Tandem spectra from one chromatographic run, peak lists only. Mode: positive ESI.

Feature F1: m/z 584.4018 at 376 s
m/z | Height [%]
:-: | :-:
239.1651 | 100
385.2169 | 99
437.3228 | 76
270.1885 | 35
386.2303 | 30
172.0780 | 27
306.1014 | 26
183.1795 | 25
412.2130 | 25
440.2292 | 24
540.8640 | 23
525.2944 | 22
159.0727 | 21
225.1929 | 20
298.2239 | 20
479.2508 | 20
267.1956 | 19
581.3622 | 19
224.1420 | 18
509.2905 | 18
546.3476 | 18
261.1386 | 17
565.3799 | 17
281.1823 | 16
357.1830 | 16
465.2490 | 16
564.3673 | 16
379.1457 | 15
183.0673 | 15
196.0622 | 15
297.2121 | 15
313.0979 | 15
331.2426 | 15
240.1638 | 14
270.0299 | 14
314.2284 | 14

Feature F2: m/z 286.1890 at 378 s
m/z | Height [%]
:-: | :-:
186.0555 | 100
175.0622 | 70
188.0719 | 26
146.0605 | 23
174.0574 | 23
158.0617 | 12
147.0684 | 11
272.2006 | 10
202.0845 | 8
273.2048 | 7
258.1830 | 7
160.0706 | 7
187.0507 | 7
203.0848 | 7
199.0989 | 6
131.0469 | 6
159.0765 | 6
92.0465 | 5
168.0875 | 5
281.7696 | 5
200.0714 | 5
284.3326 | 5
134.0629 | 5
178.0735 | 5
189.0717 | 5
226.1306 | 5
176.0719 | 4
215.0928 | 4
184.0834 | 4

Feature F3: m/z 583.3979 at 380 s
m/z | Height [%]
:-: | :-:
385.2160 | 100
437.3151 | 75
286.1778 | 47
239.1603 | 43
438.3155 | 34
211.1282 | 22
228.0989 | 15
539.9122 | 15
81.0639 | 14
169.0469 | 13
174.0473 | 13
188.0673 | 12
267.1861 | 12
282.1968 | 12
386.2302 | 12
393.2468 | 12
268.1671 | 11
439.2082 | 11
261.1164 | 10
270.1958 | 10
339.2697 | 10
292.1662 | 10
355.1479 | 10
440.3602 | 10
111.0833 | 10
157.0523 | 10
162.0762 | 10
238.1219 | 10
266.1563 | 10
302.2088 | 10
312.2013 | 10
171.1167 | 9
275.1531 | 9
287.1653 | 9
357.2333 | 9
413.2576 | 9

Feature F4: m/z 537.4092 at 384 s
m/z | Height [%]
:-: | :-:
496.3027 | 100
257.2553 | 86
167.0477 | 66
95.0733 | 59
497.2771 | 56
279.1859 | 52
309.2192 | 52
195.1788 | 48
258.2511 | 48
97.0997 | 47
123.1152 | 47
174.0560 | 47
335.2903 | 45
191.0689 | 44
259.1533 | 42
329.2372 | 42
219.0553 | 41
247.2471 | 41
125.1390 | 37
298.2666 | 37
239.2350 | 34
286.1837 | 34
503.5364 | 33
135.1052 | 31
150.1177 | 31
373.1731 | 31
390.1695 | 31
139.1129 | 30
535.3690 | 30

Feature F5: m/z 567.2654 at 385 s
m/z | Height [%]
:-: | :-:
294.0596 | 100
368.3550 | 64
567.2569 | 24
286.1732 | 21
311.2946 | 17
312.2960 | 16
223.2067 | 13
247.2471 | 12
295.0669 | 11
238.0141 | 9
267.0523 | 9
328.3169 | 9
123.1152 | 8
266.0583 | 8
369.3559 | 8
450.8015 | 8
219.1685 | 7
175.0666 | 7
102.0932 | 7
466.3861 | 7
395.2218 | 7
203.1662 | 7
276.1589 | 7
113.0741 | 6
153.1236 | 6
298.2226 | 6
565.4135 | 6
533.3427 | 6
265.2588 | 5
253.0536 | 5
339.2937 | 5
395.3580 | 5
523.2488 | 5
266.2504 | 5
167.1383 | 5
232.1021 | 5

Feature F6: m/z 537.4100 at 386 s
m/z | Height [%]
:-: | :-:
496.2880 | 100
257.2504 | 82
247.2398 | 45
121.1007 | 36
265.2629 | 34
369.2308 | 26
103.0779 | 25
497.3172 | 24
154.1268 | 21
296.2004 | 19
521.0782 | 19
379.3050 | 19
225.0673 | 18
237.2181 | 18
167.1381 | 18
178.1667 | 18
209.1972 | 17
107.0894 | 16
159.0638 | 16
111.1237 | 15
149.1391 | 15
145.0230 | 15
153.1313 | 15
263.2426 | 14
221.2207 | 13
258.2509 | 13
109.1039 | 13
144.0498 | 13
287.1871 | 13
371.1562 | 13
457.1432 | 13
503.4886 | 12
223.2446 | 12
377.3709 | 12

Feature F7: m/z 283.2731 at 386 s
m/z | Height [%]
:-: | :-:
186.0469 | 100
139.1128 | 89
93.0664 | 88
172.0854 | 60
135.1199 | 55
226.1070 | 54
83.0882 | 52
175.0565 | 49
198.0923 | 49
177.1557 | 42
216.1123 | 38
202.0912 | 37
97.0974 | 32
144.0804 | 32
184.0854 | 31
189.0740 | 29

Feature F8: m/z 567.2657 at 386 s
m/z | Height [%]
:-: | :-:
294.0605 | 100
368.3485 | 72
369.3480 | 17
295.0681 | 14
149.1339 | 14
311.2927 | 13
265.2501 | 13
268.1673 | 12
266.2572 | 10
247.2439 | 10
266.0734 | 10
139.0752 | 10
209.1880 | 9
243.9406 | 9
143.1028 | 9
125.1389 | 8
180.9681 | 8
95.0980 | 8
219.1778 | 8
313.2670 | 8
176.1476 | 8
185.0639 | 7
123.1151 | 7
163.1655 | 7
226.1108 | 7
257.2276 | 7
169.1548 | 7
181.1568 | 7
334.2754 | 7
565.3080 | 7
255.1261 | 7
205.0145 | 6
207.0547 | 6
286.1785 | 6
122.1058 | 6
129.9761 | 6

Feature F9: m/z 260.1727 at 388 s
m/z | Height [%]
:-: | :-:
175.0632 | 100
159.0595 | 30
187.0550 | 29
189.0829 | 22
144.0805 | 19
147.0643 | 19
186.0500 | 18
188.0798 | 18
158.0607 | 17
118.0689 | 13
156.0796 | 13
172.0855 | 13
146.0612 | 12
162.0522 | 10
245.1069 | 10
205.0836 | 9

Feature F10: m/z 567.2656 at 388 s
m/z | Height [%]
:-: | :-:
294.0616 | 100
368.3535 | 37
295.0686 | 26
247.2471 | 16
265.2565 | 15
123.1152 | 9
311.2995 | 8
369.3567 | 8
284.2896 | 7
135.1176 | 6
290.0569 | 6
167.1383 | 6
181.1999 | 6
129.0912 | 5
172.1106 | 5
395.3411 | 5
149.1353 | 5
177.1643 | 5
284.1870 | 5
287.2737 | 5
445.3910 | 4
286.1786 | 4
195.1877 | 4
266.0736 | 4
473.3243 | 4

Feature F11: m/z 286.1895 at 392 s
m/z | Height [%]
:-: | :-:
186.0568 | 100
188.0706 | 58
175.0636 | 56
146.0556 | 25
284.3006 | 21
189.0774 | 17
200.0707 | 12
174.0542 | 12
224.1023 | 11
202.0839 | 11
147.0595 | 9
130.0704 | 8
201.0780 | 7
215.0919 | 7
173.0816 | 7
176.0742 | 7
159.0602 | 6
187.0575 | 6
183.0661 | 6
102.0900 | 6
162.0485 | 6
132.0405 | 5
180.0773 | 5
196.0788 | 5
158.1565 | 5
237.1294 | 5
172.0768 | 5
197.0886 | 5
230.1152 | 5
238.2496 | 5
117.0597 | 5
214.0928 | 4
89.9062 | 4
177.1809 | 4

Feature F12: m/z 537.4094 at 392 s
m/z | Height [%]
:-: | :-:
260.1592 | 100
145.0074 | 79
259.1485 | 74
255.2377 | 51
321.1219 | 43
258.1379 | 36

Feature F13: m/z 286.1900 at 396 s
m/z | Height [%]
:-: | :-:
186.0569 | 100
175.0625 | 85
188.0713 | 25
202.0803 | 20
187.0601 | 19
284.2895 | 17
146.0592 | 14
184.0769 | 8
216.0995 | 7
189.0698 | 7
158.0643 | 7
157.0766 | 6
174.0551 | 6
104.0444 | 6
199.0826 | 6
226.1167 | 6
272.2012 | 6
162.0620 | 5
159.0691 | 5
176.0667 | 5
214.0840 | 5
227.0993 | 5
228.1090 | 5
229.1113 | 5
172.0772 | 4
116.1103 | 4
130.0708 | 4
200.1116 | 4

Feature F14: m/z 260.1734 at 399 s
m/z | Height [%]
:-: | :-:
175.0654 | 100
176.0695 | 65
258.1418 | 25
146.0619 | 24
147.0686 | 24
179.0699 | 21
188.0719 | 16
202.0867 | 16
177.0712 | 15
186.0627 | 15
149.0421 | 14
189.0743 | 14
174.0646 | 13

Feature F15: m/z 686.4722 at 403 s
m/z | Height [%]
:-: | :-:
89.0580 | 100
145.0844 | 75
401.2888 | 64
421.2321 | 64
651.1125 | 56
265.1801 | 51
543.3542 | 51
311.2847 | 49
80.0515 | 48
142.9503 | 44
651.9260 | 44
314.2041 | 43
362.2706 | 43
374.1708 | 43
177.1133 | 41
260.1905 | 41
422.2338 | 41
199.1074 | 39
523.2339 | 39
283.1723 | 38
325.3509 | 38
287.1979 | 36
497.2340 | 36
457.3204 | 33
354.8480 | 31
567.4165 | 31

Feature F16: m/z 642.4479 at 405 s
m/z | Height [%]
:-: | :-:
286.1843 | 100
284.1695 | 89
202.0870 | 84
166.0855 | 80
405.0654 | 80
90.0638 | 77
378.2268 | 70
169.2050 | 68
327.1594 | 68
456.2727 | 66
515.3629 | 66
314.2163 | 64
89.0565 | 61
289.2005 | 59
557.2009 | 59
513.3824 | 55
421.1548 | 52
399.2751 | 50
419.2341 | 50
87.0470 | 48
265.1497 | 48
445.2843 | 48
283.2631 | 45
340.3284 | 45
144.0732 | 43
216.9102 | 43
471.1165 | 43
639.3762 | 43
377.2186 | 41

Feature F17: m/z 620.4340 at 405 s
m/z | Height [%]
:-: | :-:
310.3080 | 100
144.0961 | 90
146.0923 | 76
89.0565 | 71
177.1223 | 71
305.1534 | 67
365.0794 | 59
284.1822 | 55
551.3130 | 55
377.2111 | 53
554.4359 | 53
399.2878 | 51
421.2407 | 51
585.3674 | 51
165.1586 | 49
166.0855 | 49
485.3822 | 49
459.3549 | 47
543.4003 | 41
618.4124 | 31

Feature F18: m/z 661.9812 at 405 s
m/z | Height [%]
:-: | :-:
166.0855 | 100
495.2718 | 62
274.1400 | 57
183.1876 | 55
383.1266 | 47
177.1188 | 44
359.1846 | 44
377.2111 | 39
333.1773 | 38
272.2017 | 35
383.2639 | 35
455.3337 | 35
378.2144 | 32
427.3119 | 32
99.1369 | 31
131.0688 | 31
466.5273 | 31
570.3452 | 31
302.1801 | 30
523.2936 | 30
608.3975 | 30
225.1636 | 29
421.2725 | 29
290.1660 | 27
511.2761 | 27
443.2664 | 26
375.1959 | 25
457.3762 | 25

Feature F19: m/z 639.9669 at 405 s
m/z | Height [%]
:-: | :-:
177.1114 | 100
89.0565 | 81
133.0832 | 79
463.2520 | 56
87.0411 | 51
144.0732 | 49
286.1805 | 48
166.0868 | 47
413.2653 | 43
421.2265 | 38
557.4070 | 37
377.2234 | 36
173.0823 | 30
309.1862 | 30
284.1714 | 28
287.1625 | 28
333.1872 | 28
437.2109 | 27
574.3931 | 27
85.1016 | 26
289.1680 | 26
393.2104 | 26
327.2631 | 25
375.1959 | 25
573.3854 | 23
637.2828 | 23

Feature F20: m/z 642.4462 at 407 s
m/z | Height [%]
:-: | :-:
166.0979 | 100
144.0784 | 58
421.2601 | 46
566.0533 | 35
329.2962 | 31
522.5366 | 31
124.0864 | 29
463.2885 | 29
499.3420 | 29
89.0590 | 28
377.1993 | 28
117.0949 | 27
419.2218 | 27
500.3538 | 27
159.0726 | 25
177.1171 | 25
210.1118 | 25
265.1605 | 25
333.1868 | 25
184.0776 | 24
298.3227 | 24
422.2287 | 24
576.4276 | 24
288.1946 | 23
321.1924 | 23
243.1260 | 22
341.2467 | 21
396.3771 | 21
460.2987 | 21
413.3178 | 20
137.0985 | 19
399.2757 | 19
639.4794 | 19
248.2010 | 19
260.1711 | 19
286.1870 | 19

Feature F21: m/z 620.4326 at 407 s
m/z | Height [%]
:-: | :-:
177.1136 | 100
144.0774 | 80
333.1912 | 47
282.1662 | 45
188.1032 | 41
334.2000 | 37
155.1023 | 35
316.0838 | 32
288.1938 | 30
438.2251 | 30
85.1017 | 29
89.0627 | 29
593.8185 | 29
617.0286 | 28
166.1022 | 27
471.3175 | 27
613.3450 | 27
587.3903 | 25
428.3077 | 24
429.2912 | 24
207.1933 | 23
414.2902 | 23
99.0799 | 22
421.2656 | 22
426.1276 | 22
457.3088 | 22
411.1566 | 21
507.2638 | 21
581.5193 | 21
469.3408 | 20
533.3741 | 20
617.4825 | 20
499.3705 | 19
540.3447 | 19
547.8677 | 19
286.1800 | 18

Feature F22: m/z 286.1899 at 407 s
m/z | Height [%]
:-: | :-:
186.0562 | 100
175.0620 | 90
187.0535 | 17
202.0901 | 15
147.0703 | 12
200.0752 | 11
146.0623 | 11
159.0705 | 11
174.0545 | 10
188.0711 | 8
151.0568 | 8
133.0540 | 8
172.0778 | 7
143.0653 | 6
189.0748 | 6
228.1098 | 6
268.3146 | 6
198.0882 | 6
284.1934 | 6
284.3392 | 5
161.0482 | 5
176.0892 | 5
199.0633 | 5
214.1243 | 5
155.0626 | 5
183.0672 | 4
158.0532 | 4

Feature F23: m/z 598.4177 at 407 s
m/z | Height [%]
:-: | :-:
596.3032 | 100
133.0843 | 53
314.2086 | 38
288.2047 | 35
375.1965 | 31
177.1207 | 28
166.0694 | 26
563.3724 | 25
144.0773 | 24
347.1593 | 23
567.3287 | 22
569.3032 | 22
117.0397 | 22
221.1407 | 22
581.3778 | 20
178.1164 | 19
451.2427 | 19
498.2845 | 19
124.0935 | 19
376.2220 | 19
111.1175 | 18
295.1934 | 18
316.0838 | 17
294.1868 | 16
465.3311 | 16
189.0836 | 15
260.1608 | 14
272.2126 | 14
371.1825 | 14
425.2202 | 14
172.0778 | 14
222.1423 | 14
408.1893 | 14
175.0528 | 13
239.0979 | 13
447.4261 | 13

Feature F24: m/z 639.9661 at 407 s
m/z | Height [%]
:-: | :-:
144.0734 | 100
89.0567 | 31
155.0943 | 28
133.0834 | 25
421.2306 | 25
430.2955 | 20
177.1141 | 20
283.1950 | 20
349.1931 | 18
581.2581 | 18
221.1412 | 17
252.8315 | 17
289.1685 | 16
342.2247 | 16
528.4102 | 15
495.3051 | 14
497.3499 | 14
391.2039 | 13
615.4463 | 12
286.1790 | 12

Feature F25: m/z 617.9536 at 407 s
m/z | Height [%]
:-: | :-:
144.0792 | 100
177.1141 | 65
377.2102 | 48
221.1409 | 47
613.3605 | 33
146.0925 | 32
274.1721 | 32
166.0900 | 29
218.1608 | 29
232.1320 | 28
286.1886 | 28
133.0871 | 27
421.2470 | 27
260.1608 | 26
89.0567 | 26
212.2422 | 26
244.1508 | 26
210.1211 | 25
391.3174 | 25
85.0958 | 24
290.1665 | 23
356.1475 | 23
481.2633 | 22
288.1938 | 21
214.7474 | 21
287.1452 | 21
378.2027 | 21
188.1120 | 20
273.1283 | 20
289.1793 | 20
107.0767 | 19
276.1493 | 19
375.1965 | 19
557.4124 | 19
573.4016 | 19
267.1049 | 18

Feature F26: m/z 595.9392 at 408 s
m/z | Height [%]
:-: | :-:
166.0883 | 100
377.2219 | 63
144.0771 | 61
555.2776 | 52
590.4839 | 52
89.0594 | 51
175.0925 | 49
265.1695 | 45
419.2218 | 45
331.1726 | 43
97.0978 | 42
133.0907 | 42
498.2804 | 42
396.4406 | 40
514.3947 | 39
485.3549 | 37
449.2751 | 36
470.3632 | 36
122.0359 | 34
146.0617 | 34
177.1183 | 34
399.2630 | 34
314.2055 | 33
569.3489 | 33
244.0114 | 31
243.1062 | 30
301.0924 | 30
333.1940 | 30
447.2374 | 30
483.3770 | 30
134.0853 | 28
382.2046 | 28
392.2131 | 28
357.1403 | 21

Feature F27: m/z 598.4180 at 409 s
m/z | Height [%]
:-: | :-:
166.1020 | 100
89.0625 | 81
596.2933 | 77
177.1111 | 76
133.0852 | 69
102.0776 | 58
188.1030 | 54
202.1142 | 51
349.1806 | 49
570.2913 | 45
286.1951 | 42
527.3989 | 42
507.2774 | 41
421.2416 | 36
313.1100 | 35
377.2111 | 35
287.1880 | 32
581.4065 | 32
199.0809 | 31
331.1373 | 31
487.3221 | 31
580.4738 | 31
272.1701 | 28
314.2163 | 28
351.3636 | 28
396.4019 | 28
569.3024 | 28
211.1013 | 24
339.1888 | 24
479.2586 | 21
595.1353 | 18

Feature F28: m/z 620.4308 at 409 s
m/z | Height [%]
:-: | :-:
144.0808 | 100
175.1007 | 73
486.3517 | 71
188.1030 | 69
377.2028 | 69
89.0591 | 64
128.1446 | 55
604.3951 | 55
111.1174 | 53
159.0964 | 47
376.1843 | 47
419.2472 | 45
471.3306 | 45
437.2376 | 44
469.3676 | 44
503.4087 | 44
617.4587 | 44
466.2795 | 42
117.0947 | 40
178.1161 | 40
515.4787 | 36
515.3484 | 35
613.3522 | 33

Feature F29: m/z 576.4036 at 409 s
m/z | Height [%]
:-: | :-:
116.0054 | 100
166.0938 | 100
419.1950 | 97
424.8647 | 95
349.2640 | 92
147.1187 | 89
438.2644 | 84
191.1838 | 81
537.3221 | 81
303.1526 | 76
248.2508 | 73
259.1641 | 73
446.1966 | 73
89.0625 | 70
445.1902 | 70
361.1321 | 68
574.3932 | 65
339.9287 | 62
421.2464 | 59
543.2471 | 59
288.2042 | 57
417.2007 | 54
539.4257 | 54
544.2892 | 54

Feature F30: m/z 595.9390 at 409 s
m/z | Height [%]
:-: | :-:
166.0938 | 100
183.2135 | 47
157.0849 | 39
177.1138 | 30
328.3364 | 30
377.2159 | 30
590.1577 | 29
289.1572 | 27
456.3544 | 24
89.0625 | 23
222.1419 | 21
421.2333 | 20
497.2781 | 20
552.5165 | 20
333.1818 | 19
513.3680 | 19
244.1205 | 17
349.1806 | 17
375.1960 | 16

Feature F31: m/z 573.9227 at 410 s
m/z | Height [%]
:-: | :-:
177.1147 | 100
377.2111 | 75
147.1110 | 58
111.0770 | 52
403.2331 | 49
435.9324 | 49
144.0732 | 46
196.1242 | 45
456.3272 | 45
571.4426 | 40
543.2963 | 39
183.2135 | 37
391.1277 | 37
175.1007 | 36
326.2262 | 34
465.2526 | 34
347.1707 | 31
445.2036 | 31
116.0143 | 30
133.0979 | 30
286.1843 | 30
362.2109 | 30
434.4698 | 30
568.9830 | 28
570.3146 | 28

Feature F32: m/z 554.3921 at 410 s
m/z | Height [%]
:-: | :-:
551.3906 | 100
552.3812 | 46
443.2960 | 26
102.0647 | 25
144.0732 | 25
239.1282 | 22
313.2834 | 22
457.3353 | 22
244.1305 | 21
120.0443 | 21
133.0832 | 19
393.2989 | 17
407.2234 | 17
397.3034 | 17

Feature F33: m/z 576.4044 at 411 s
m/z | Height [%]
:-: | :-:
177.1138 | 100
144.0732 | 81
221.1361 | 73
89.0565 | 71
573.3886 | 62
200.0985 | 59
499.3554 | 57
537.4031 | 57
574.3875 | 56
127.1436 | 54
191.1486 | 52
377.2223 | 51
379.1199 | 51
203.1031 | 49
283.2696 | 49
463.2427 | 48
555.3668 | 48
426.1400 | 46
239.1172 | 44
409.2066 | 44
513.4113 | 44
273.0963 | 43
521.4144 | 43
538.3102 | 43
287.1805 | 41
345.3204 | 41
403.2331 | 41
414.3025 | 41
197.2326 | 40
557.4416 | 40
171.0590 | 38
323.2055 | 38
390.2856 | 38
261.1027 | 37
286.1735 | 35
443.2959 | 35

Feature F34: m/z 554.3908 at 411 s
m/z | Height [%]
:-: | :-:
177.1053 | 100
552.3970 | 82
287.1771 | 80
551.3857 | 76
240.1236 | 67
272.1596 | 61
239.1172 | 59
169.0475 | 55
282.2086 | 53
469.3952 | 51
495.3185 | 51
133.0905 | 49
175.1007 | 49
334.1948 | 49
465.2478 | 49
178.1246 | 47
202.1232 | 47
439.2256 | 45
288.1393 | 43
357.1942 | 43
213.1994 | 41
273.1173 | 41
421.2332 | 41

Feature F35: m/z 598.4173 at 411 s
m/z | Height [%]
:-: | :-:
596.3033 | 100
286.1843 | 96
314.2121 | 78
89.0601 | 58
188.1029 | 54
595.3804 | 54
544.7383 | 51
144.0732 | 46
581.5184 | 44
260.1653 | 40
182.0592 | 39
270.1549 | 37
469.3814 | 37
498.1313 | 37
587.3120 | 37
133.0905 | 36
261.1276 | 35
556.3586 | 35
265.2638 | 33
298.2122 | 33
340.2931 | 33
377.2234 | 32
313.1100 | 31
453.2687 | 31
487.3220 | 31
549.9276 | 31
311.1956 | 29
378.2021 | 29
421.3379 | 29
596.4914 | 29
177.1138 | 28
310.1732 | 26
311.2968 | 26
329.2378 | 26
517.3472 | 26

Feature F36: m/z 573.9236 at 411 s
m/z | Height [%]
:-: | :-:
286.1826 | 100
400.2181 | 76
368.3506 | 56
144.0804 | 55
313.3018 | 52
131.0688 | 49
142.0605 | 43
177.1138 | 43
371.2126 | 43
172.0608 | 41
507.2864 | 41
499.9395 | 40
261.1276 | 38
271.1931 | 38
287.1771 | 38
90.0638 | 37
85.1016 | 36
166.0937 | 35
133.0905 | 34
314.2276 | 34
399.1986 | 34
471.2821 | 33
484.1753 | 33
140.1450 | 31
417.2137 | 30
441.3086 | 30
473.2560 | 30
215.1302 | 29
218.0757 | 29
298.1597 | 29
216.1317 | 28
275.1224 | 28
571.4944 | 27
259.1538 | 26
386.3397 | 26
458.3445 | 26

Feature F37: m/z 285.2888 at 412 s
m/z | Height [%]
:-: | :-:
186.0551 | 100
175.0640 | 63
188.0720 | 25
200.0724 | 18
202.0870 | 16
187.0589 | 15
214.0844 | 12
174.0524 | 11
146.0640 | 8
172.0775 | 7
183.0755 | 7
156.0720 | 6
107.0897 | 6
198.0929 | 6
211.0827 | 6
158.0610 | 6
201.0787 | 5
176.0764 | 5
93.0644 | 4
189.0745 | 4
240.1532 | 4
271.1931 | 4
159.0643 | 4
212.1304 | 4

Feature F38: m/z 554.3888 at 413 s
m/z | Height [%]
:-: | :-:
270.1841 | 100
551.4099 | 68
302.1769 | 55
314.2164 | 52
437.2244 | 51
191.0605 | 48
540.7590 | 45
288.1907 | 44
535.4363 | 44
111.1174 | 42
133.0832 | 42
296.3331 | 41
221.1362 | 37
272.1988 | 37
289.1886 | 36
229.1697 | 34
514.5098 | 34
239.1469 | 33
287.1880 | 33
328.1171 | 33
534.4044 | 33
193.1473 | 32
284.1608 | 32
314.1261 | 32
455.3476 | 32
473.3116 | 32
479.2513 | 32
537.3997 | 32
184.1552 | 30
85.1075 | 29
141.1731 | 27
261.1484 | 27
384.1380 | 27
472.5216 | 27
181.1145 | 26
311.3082 | 26

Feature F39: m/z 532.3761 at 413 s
m/z | Height [%]
:-: | :-:
166.0938 | 100
133.0979 | 88
529.4199 | 83
195.0902 | 77
274.1466 | 73
431.7242 | 69
145.1002 | 65
270.1865 | 63
228.0999 | 60
230.1646 | 60
510.8297 | 54
293.1924 | 52
413.2784 | 52
297.0137 | 48
492.3301 | 48
191.1046 | 44
377.2177 | 44
509.4332 | 44
516.4200 | 44
264.1025 | 42
383.1767 | 40

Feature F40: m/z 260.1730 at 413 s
m/z | Height [%]
:-: | :-:
175.0627 | 100
147.0695 | 58
258.1467 | 56
188.0712 | 45
159.0696 | 31
186.0630 | 31
154.0719 | 23
128.0509 | 18
191.0958 | 18
146.0729 | 17
176.0720 | 16
158.0450 | 16
189.0921 | 15
242.1032 | 15
226.0924 | 13
257.3103 | 11

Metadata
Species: Pseudomonas aeruginosa
Instrument: microTOF LC
Genotype: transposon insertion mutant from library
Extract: ethyl acetate/methanol
Strain: PA14
Data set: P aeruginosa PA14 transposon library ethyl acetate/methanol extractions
